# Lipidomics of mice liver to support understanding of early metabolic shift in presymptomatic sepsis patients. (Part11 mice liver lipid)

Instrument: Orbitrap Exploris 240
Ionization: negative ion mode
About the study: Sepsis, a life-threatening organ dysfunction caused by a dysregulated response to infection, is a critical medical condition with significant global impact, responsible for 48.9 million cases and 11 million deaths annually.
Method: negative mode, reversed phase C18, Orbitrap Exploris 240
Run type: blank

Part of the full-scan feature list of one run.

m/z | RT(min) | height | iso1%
390.872 | 13.07 | 6.9e4 | -
225.799 | 13.07 | 6.9e4 | -
618.221 | 13.07 | 6.6e4 | -
246.965 | 13.07 | 6.5e4 | -
456.131 | 13.07 | 6.4e4 | -
309.174 | 13.07 | 6.3e4 | -
208.977 | 13.07 | 6.3e4 | -
339.915 | 13.07 | 6.3e4 | -
275.824 | 13.07 | 5.8e4 | -
252.927 | 13.07 | 5.8e4 | -
447.850 | 13.07 | 5.7e4 | -
221.889 | 13.08 | 7.2e4 | -
326.187 | 13.12 | 6.2e4 | -
352.854 | 13.16 | 6.0e4 | -
1169.236 | 13.18 | 1.7e5 | 91
252.997 | 13.18 | 1.2e5 | -
1099.271 | 13.18 | 8.4e4 | 92
1180.130 | 13.19 | 5.5e4 | -
299.002 | 13.20 | 3.7e5 | 9
616.224 | 13.20 | 8.9e4 | -
493.242 | 13.26 | 6.8e5 | 28
608.331 | 13.26 | 1.2e5 | -
232.915 | 13.27 | 1.5e5 | -
535.289 | 13.29 | 6.6e4 | -
607.328 | 13.30 | 3.1e5 | -
346.018 | 13.30 | 1.8e5 | -
465.247 | 13.32 | 5.7e4 | -
491.359 | 13.33 | 2.0e5 | 45
599.528 | 13.34 | 6.6e4 | -
609.557 | 13.36 | 1.1e5 | 47
259.934 | 13.37 | 1.2e5 | -
565.281 | 13.38 | 1.2e5 | -
394.892 | 13.38 | 5.5e4 | -
500.784 | 13.39 | 7.5e4 | -
498.847 | 13.40 | 9.2e4 | -
626.547 | 13.42 | 6.4e4 | -
702.809 | 13.43 | 7.1e4 | -
449.312 | 13.43 | 5.4e4 | -
201.071 | 13.44 | 7.4e4 | -
692.340 | 13.45 | 8.0e4 | -
